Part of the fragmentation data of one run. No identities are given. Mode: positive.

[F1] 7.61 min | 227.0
**Vs 50-100%** 131.0
**S 15-50%** 95.1; 98.0; 99.0; 100.0; 101.0; 102.0; 102.0; 112.0; 113.0; 113.9; 126.0; 132.0; 138.0; 149.0; 151.0; 173.9; 175.1; 184.1; 184.2; 199.1; 200.9; 205.4; 212.9; 225.1
**M 4-15%** 99.0; 100.7; 109.4; 110.2; 113.9; 133.0; 174.6; 176.9

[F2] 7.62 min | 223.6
**Vs 50-100%** 131.0
**S 15-50%** 113.0; 127.0; 149.0; 200.0
**M 4-15%** 95.1; 99.0; 101.0; 101.9; 109.1; 111.1; 115.0; 116.9; 122.9; 129.4; 130.5; 132.2; 138.9; 141.0; 144.0; 144.0; 147.0; 152.9; 153.0; 159.0; 161.0; 161.1; 164.0; 167.9; 169.0; 170.0; 171.0; 182.0; 199.1; 222.1; 223.9

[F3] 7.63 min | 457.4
**Vs 50-100%** 457.4
**S 15-50%** 295.2; 313.2; 331.2
**M 4-15%** 296.2; 314.2; 332.2
**W 0-4%** 99.0; 113.0; 131.0; 131.1; 161.0; 166.5; 177.0; 178.0; 231.1; 233.6; 297.2; 298.2; 315.2; 330.0; 333.2; 342.7; 349.2; 350.2; 351.2; 357.2; 357.9; 369.2; 387.3; 409.2; 415.2; 415.3; 455.3; 457.2; 457.3

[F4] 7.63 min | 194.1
**Vs 50-100%** 131.0; 149.0
**S 15-50%** 99.0; 107.1; 113.0; 121.0; 131.9; 135.0; 139.0; 150.1; 153.0; 168.0; 174.1; 175.0; 194.2
**M 4-15%** 100.0
**W 0-4%** 134.6

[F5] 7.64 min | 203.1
**Vs 50-100%** 131.0
**S 15-50%** 99.0; 101.0; 109.1; 113.0; 149.0
**M 4-15%** 95.1; 111.0; 114.6; 117.0; 131.2; 132.0; 132.2; 148.1; 149.1; 155.0; 163.0; 167.0; 179.0; 186.1; 186.9; 191.9
**W 0-4%** 133.1

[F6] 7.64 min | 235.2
**Vs 50-100%** 131.0
**S 15-50%** 103.1; 113.0; 116.0; 144.0; 146.9; 147.0; 149.0; 149.9; 150.1; 151.0; 151.9; 153.0; 157.0; 158.0; 158.9; 165.0; 175.0; 183.0; 209.9; 216.9
**M 4-15%** 101.0; 140.1; 142.0; 147.0; 147.0; 161.0; 163.9; 167.0; 180.0; 184.9; 188.0; 190.8; 190.9

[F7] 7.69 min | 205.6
**Vs 50-100%** 99.0; 131.0
**S 15-50%** 101.0; 105.1; 109.1; 133.0; 136.0; 141.1; 148.1; 148.6; 149.0; 175.0; 185.0; 194.9
**M 4-15%** 95.1; 112.0; 113.0; 116.1; 117.1; 119.0; 119.1; 123.0; 128.0; 134.1; 135.0; 137.0; 139.0; 149.1; 151.9; 167.0; 169.6; 171.0; 179.0; 191.0; 193.0; 199.1

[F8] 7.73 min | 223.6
**Vs 50-100%** 131.0; 169.6; 178.6
**S 15-50%** 106.1; 122.1; 123.0; 130.1; 131.1; 141.0; 144.0; 149.0; 154.0; 157.0; 159.0; 160.6; 162.0; 162.9; 163.9; 164.9; 166.1; 170.0; 170.6; 171.6; 177.0; 178.0; 179.1; 182.9; 187.6; 190.1; 193.9; 200.0; 201.9; 202.1; 206.9; 207.1; 208.9

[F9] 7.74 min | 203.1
**Vs 50-100%** 160.6; 169.6; 178.6; 187.6; 188.1
**S 15-50%** 116.0; 120.6; 122.6; 124.0; 127.0; 128.6; 129.6; 136.1; 136.6; 139.0; 142.0; 143.0; 143.1; 145.1; 148.0; 152.0; 153.0; 161.1; 161.6; 165.1; 169.9; 170.1; 170.6; 171.0; 171.1; 174.0; 179.1; 189.6; 198.0; 198.1; 201.1

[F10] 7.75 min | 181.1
**Vs 50-100%** 142.0; 178.6
**S 15-50%** 105.0; 106.1; 107.1; 110.0; 111.0; 112.0; 112.9; 116.0; 116.9; 119.0; 121.0; 122.9; 129.0; 133.1; 135.9; 139.0; 141.0; 142.0; 142.1; 143.0; 153.0; 153.0; 157.0; 166.1; 175.0; 178.0
**M 4-15%** 153.8; 170.1; 170.1

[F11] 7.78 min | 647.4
**Vs 50-100%** 343.2
**S 15-50%** 361.2
**M 4-15%** 139.1; 141.0; 157.0; 222.9; 287.2; 291.2; 291.2; 327.2; 335.1; 344.2; 345.2; 346.2; 349.2; 362.2; 367.2; 369.3; 379.3; 381.3; 387.2; 399.9; 406.5; 407.2; 445.2; 518.8; 551.2; 552.1; 568.8; 571.8; 600.0; 612.3; 612.6; 619.2; 644.4; 647.4

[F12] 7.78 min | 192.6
**Vs 50-100%** 95.0; 111.0; 121.0; 121.1; 125.0; 133.0; 139.0; 151.0; 153.0; 171.0; 180.0; 183.0
**S 15-50%** 107.1; 116.0; 119.0; 119.1; 125.5; 128.0; 137.0; 140.0; 141.0; 142.1; 143.0; 149.0; 149.1; 151.0; 157.0; 157.9; 167.0; 172.1; 173.0; 175.0; 177.0; 185.1; 187.0; 187.1

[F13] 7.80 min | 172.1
**Vs 50-100%** 129.1; 130.0; 134.9; 153.0
**S 15-50%** 91.1; 98.0; 104.0; 119.0; 145.1; 150.0; 169.0

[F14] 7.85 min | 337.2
**Vs 50-100%** 169.1; 319.2; 337.2
**S 15-50%** 129.1; 141.0; 149.1; 153.0; 189.0; 203.1; 205.0; 206.9; 209.1; 214.9; 224.9; 258.9; 260.9; 268.9; 272.9; 274.9; 280.9; 284.9; 285.1; 289.9; 294.9; 296.9; 299.2; 303.5; 310.9; 310.9; 311.2; 312.9; 317.2; 320.2; 321.2; 330.9; 337.2

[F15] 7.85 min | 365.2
**Vs 50-100%** 319.2; 337.2
**S 15-50%** 98.0; 241.1; 282.4; 299.2; 320.2
**M 4-15%** 125.1; 130.0; 131.0; 133.0; 134.3; 167.0; 171.0; 188.9; 227.0; 249.0; 281.2; 281.9; 282.9; 304.9; 308.2; 311.2; 317.1; 317.2; 321.2; 322.1; 322.2; 338.2; 343.2; 349.0; 355.2; 356.2; 363.2; 363.3; 365.2

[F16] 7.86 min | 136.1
**Vs 50-100%** 120.1; 134.1; 136.1
**S 15-50%** 94.1; 95.1; 105.1; 106.1; 111.0; 116.5; 117.9; 118.1; 121.1; 122.1
**M 4-15%** 106.4; 120.5; 120.9

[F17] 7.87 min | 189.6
**Vs 50-100%** 134.1; 149.1; 153.5; 173.1
**S 15-50%** 98.0; 106.9; 107.1; 121.5; 139.0; 149.9; 151.1; 154.5; 158.1; 170.1; 174.1; 174.1; 184.1
**M 4-15%** 60.5; 163.0

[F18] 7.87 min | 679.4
**Vs 50-100%** 679.4
**S 15-50%** 150.1; 325.2; 372.8; 385.2; 529.8; 567.2; 632.1; 642.9
**M 4-15%** 119.1; 146.1; 184.1; 224.1; 258.0; 265.9; 272.1; 350.2; 375.2; 382.8; 385.5; 394.9; 419.3; 461.8; 465.2; 494.8; 499.8; 506.8; 522.0; 534.8; 553.3; 553.3; 562.8; 617.8; 637.1; 677.4; 677.5

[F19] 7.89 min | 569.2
**Vs 50-100%** 569.2
**M 4-15%** 139.1; 222.9; 227.0; 285.1; 289.2; 304.0; 311.3; 319.9; 353.2; 362.9; 363.9; 369.2; 380.9; 392.9; 402.1; 427.8; 435.2; 437.1; 445.4; 464.3; 473.2; 488.9; 490.8; 494.8; 494.8; 497.8; 499.2; 502.3; 510.8; 520.2; 540.8; 550.1; 554.3; 566.3; 569.4

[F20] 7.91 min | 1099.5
**Vs 50-100%** 569.2
**S 15-50%** 570.2; 571.2
**M 4-15%** 572.2

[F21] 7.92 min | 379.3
**Vs 50-100%** 276.9
**S 15-50%** 150.1; 152.0; 169.1; 171.0; 194.9; 213.0; 222.9; 235.1; 253.9; 256.9; 256.9; 258.9; 260.9; 274.9; 277.9; 278.9; 292.9; 293.9; 294.2; 295.2; 302.9; 308.9; 311.9; 312.9; 313.2; 314.9; 330.9; 330.9; 331.2; 332.9; 337.2; 341.2; 351.9; 362.2; 377.4

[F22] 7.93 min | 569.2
**Vs 50-100%** 569.2
**M 4-15%** 159.0; 209.1; 227.0; 236.9; 261.2; 288.2; 308.9; 329.2; 347.0; 347.1; 368.5; 373.9; 412.8; 417.9; 433.9; 448.8; 448.9; 461.0; 465.2; 474.8; 481.8; 496.9; 507.1; 509.4; 515.8; 523.3; 525.3; 532.8; 533.3; 552.4; 564.5; 564.8; 567.4; 569.3; 569.3

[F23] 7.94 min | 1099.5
**Vs 50-100%** 569.2
**S 15-50%** 570.2; 571.2
**M 4-15%** 179.1; 568.6; 571.3; 573.2; 879.7; 994.6
**W 0-4%** 570.1; 571.4; 572.2; 573.4; 573.4; 887.6; 978.1; 979.7

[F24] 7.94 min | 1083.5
**Vs 50-100%** 553.3; 554.3
**M 4-15%** 279.2; 293.2; 446.6; 553.0; 553.3; 553.5; 554.5; 555.3; 740.6; 832.6; 900.6; 930.5; 930.7; 944.7; 963.7; 976.1; 980.6; 990.7; 1000.8; 1001.7; 1010.6
**W 0-4%** 545.4; 551.6; 946.6

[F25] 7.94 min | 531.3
**Vs 50-100%** 119.1; 361.8; 415.8
**S 15-50%** 103.1; 133.1; 135.1; 136.1; 156.1; 161.0; 207.0; 246.5; 260.9; 262.9; 263.1; 279.2; 291.2; 308.9; 314.2; 324.9; 360.8; 367.3; 376.9; 384.8; 387.9; 392.8; 402.8; 420.8; 447.8; 462.8; 473.3; 483.8; 512.2; 529.4; 529.4; 531.3; 531.4

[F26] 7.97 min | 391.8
**Vs 50-100%** 119.1; 149.0; 157.5; 168.9; 194.9; 208.9; 215.5; 258.1; 259.1; 267.2; 276.9; 328.9; 337.2; 371.7
**S 15-50%** 104.1; 136.9; 166.1; 166.9; 219.1; 257.0; 287.1; 292.8; 308.5; 313.9; 314.9; 319.2; 320.1; 339.2; 345.2; 346.9; 349.2; 355.2; 368.9; 372.3; 389.3; 389.3

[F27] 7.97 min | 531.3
**Vs 50-100%** 119.1; 261.2; 326.2; 334.9; 375.5; 412.8; 454.0
**S 15-50%** 104.1; 130.0; 150.9; 159.1; 194.9; 205.0; 211.1; 242.9; 252.3; 256.9; 262.9; 267.1; 272.9; 273.9; 282.9; 348.9; 361.9; 402.8; 412.2; 413.8; 416.8; 428.8; 442.8; 446.8; 448.8; 450.8; 477.2; 489.2; 492.2

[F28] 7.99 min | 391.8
**Vs 50-100%** 104.1; 237.0; 319.2; 322.9; 337.2; 344.6; 360.8; 366.1
**S 15-50%** 111.0; 147.1; 181.9; 194.9; 265.3; 269.1; 274.9; 294.2; 294.9; 299.3; 302.9; 303.1; 303.2; 307.2; 320.9; 322.9; 323.2; 326.1; 326.9; 330.9; 338.2; 354.8; 357.1; 372.9; 391.4

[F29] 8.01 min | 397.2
**Vs 50-100%** 147.1
**S 15-50%** 133.1; 189.2; 339.1; 365.1
**M 4-15%** 148.1; 155.0; 156.1; 161.1; 162.9; 190.2; 241.0; 244.1; 296.9; 311.2; 319.2; 330.9; 333.1; 333.9; 337.2; 347.1; 349.6; 356.1; 356.6; 356.8; 357.1; 362.2; 365.3; 365.7; 372.9; 382.4; 388.2

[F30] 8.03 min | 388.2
**Vs 50-100%** 147.1; 345.2
**S 15-50%** 119.1; 123.1; 133.1; 138.1; 148.1; 161.1; 167.0; 183.0; 189.2; 238.7; 251.0; 272.9; 277.1; 281.6; 291.1; 310.3; 317.2; 319.2; 321.9; 328.1; 332.9; 338.1; 346.2; 347.1; 347.6; 356.1; 356.7; 365.2; 365.6; 374.6
**M 4-15%** 310.9; 331.3; 356.2

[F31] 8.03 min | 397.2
**Vs 50-100%** 147.1
**S 15-50%** 161.1; 189.2; 356.1; 365.1; 369.1
**M 4-15%** 105.1; 123.1; 125.1; 133.1; 148.1; 155.0; 159.1; 160.4; 194.9; 195.1; 262.9; 262.9; 313.2; 321.2; 338.0; 338.6; 339.3; 340.2; 345.2; 350.9; 354.9; 354.9; 357.1; 365.3; 367.2; 367.7; 374.7; 377.2; 395.3; 397.3

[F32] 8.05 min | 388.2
**Vs 50-100%** 345.2
**S 15-50%** 147.1; 262.9; 346.2; 363.2; 366.0; 366.6; 368.4
**M 4-15%** 109.1; 131.1; 133.1; 176.1; 183.1; 189.2; 254.9; 284.0; 291.1; 300.9; 321.2; 322.9; 325.9; 327.2; 331.2; 337.2; 337.5; 347.2; 348.2; 351.2; 352.9; 355.5; 364.2; 364.9; 367.2; 371.2; 377.2; 388.3

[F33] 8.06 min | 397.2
**Vs 50-100%** 147.1; 349.2
**S 15-50%** 95.1; 105.1; 113.0; 129.0; 133.1; 148.1; 151.1; 157.1; 162.1; 184.1; 189.2; 204.1; 240.1; 262.9; 267.1; 275.0; 294.9; 311.2; 316.9; 316.9; 329.2; 331.2; 339.2; 343.2; 345.2; 350.2; 351.2; 356.1; 357.0; 358.2; 365.2; 369.2; 371.2; 371.9

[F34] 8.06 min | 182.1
**Vs 50-100%** 101.9; 107.1; 123.0
**S 15-50%** 109.1; 121.0; 141.0; 160.0
**M 4-15%** 159.0

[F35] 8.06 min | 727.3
**Vs 50-100%** 659.3
**S 15-50%** 352.2; 441.3; 482.3; 491.3; 518.8; 601.3; 660.3; 677.3
**M 4-15%** 290.1; 363.3; 375.2; 411.3; 443.1; 455.9; 495.8; 522.8; 536.3; 546.8; 549.3; 554.8; 590.8; 597.7; 605.5; 628.7; 631.2; 647.8; 654.7; 659.2; 661.3; 677.4; 680.7; 681.5; 685.4; 724.5; 727.5

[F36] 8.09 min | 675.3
**Vs 50-100%** 184.1
**S 15-50%** 125.0; 159.0; 204.1; 287.2; 289.0; 289.1; 290.9; 316.2; 329.2; 331.3; 345.2; 351.2; 360.3; 360.9; 388.9; 392.9; 397.9; 424.8; 442.8; 460.9; 490.4; 514.1; 525.2; 541.8; 554.3; 563.8; 581.2; 582.3; 619.5; 636.3; 637.3; 638.3; 661.1; 673.4; 675.5

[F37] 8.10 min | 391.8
**Vs 50-100%** 125.0; 130.5; 184.1; 244.8; 261.2; 286.9; 314.1; 319.2; 324.9; 337.2; 345.2; 356.9; 362.9; 363.2; 372.3
**S 15-50%** 204.1; 215.2; 217.1; 234.1; 251.1; 258.0; 269.7; 294.9; 320.2; 326.9; 328.9; 330.9; 338.0; 338.2; 338.2; 339.2; 346.2; 346.7; 347.5; 363.2; 389.4

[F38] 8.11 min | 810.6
**Vs 50-100%** 184.1
**S 15-50%** 99.0; 208.0; 778.6; 810.6
**M 4-15%** 184.1; 185.1; 226.9; 337.3; 340.3; 343.3; 360.9; 404.9; 407.0; 467.3; 506.4; 516.3; 553.3; 580.8; 619.7; 625.5; 627.5; 628.8; 649.3; 662.7; 678.7; 690.0; 697.7; 703.5; 719.8; 723.0; 737.7; 742.6; 751.6; 769.6; 810.6

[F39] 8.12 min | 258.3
**Vs 50-100%** 158.9; 214.9; 216.9
**S 15-50%** 125.5; 131.0; 134.9; 135.1; 140.9; 144.0; 164.9; 175.1; 177.4; 177.9; 180.2; 194.9; 200.0; 200.9; 200.9; 218.9; 222.1; 222.9; 229.0; 230.1; 233.0; 235.0; 237.0; 250.9; 253.0; 255.0; 257.9
**M 4-15%** 198.9; 254.1

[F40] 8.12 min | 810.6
**Vs 50-100%** 184.1
**S 15-50%** 173.1; 184.7; 185.1; 186.1; 208.0; 262.9; 287.2; 301.2; 435.3; 466.9; 526.8; 565.8; 611.3; 619.2; 625.5; 626.5; 627.6; 645.6; 671.6; 671.7; 698.7; 703.2; 708.7; 723.9; 728.2; 747.7; 750.6; 753.5; 762.7; 768.9; 810.6; 810.6
**M 4-15%** 418.2; 611.8; 808.5

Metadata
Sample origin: Homo sapiens
Mass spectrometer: maXis
Preparation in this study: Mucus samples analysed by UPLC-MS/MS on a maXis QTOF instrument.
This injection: material: sinus mucus
Dataset: CF sinusitis samples
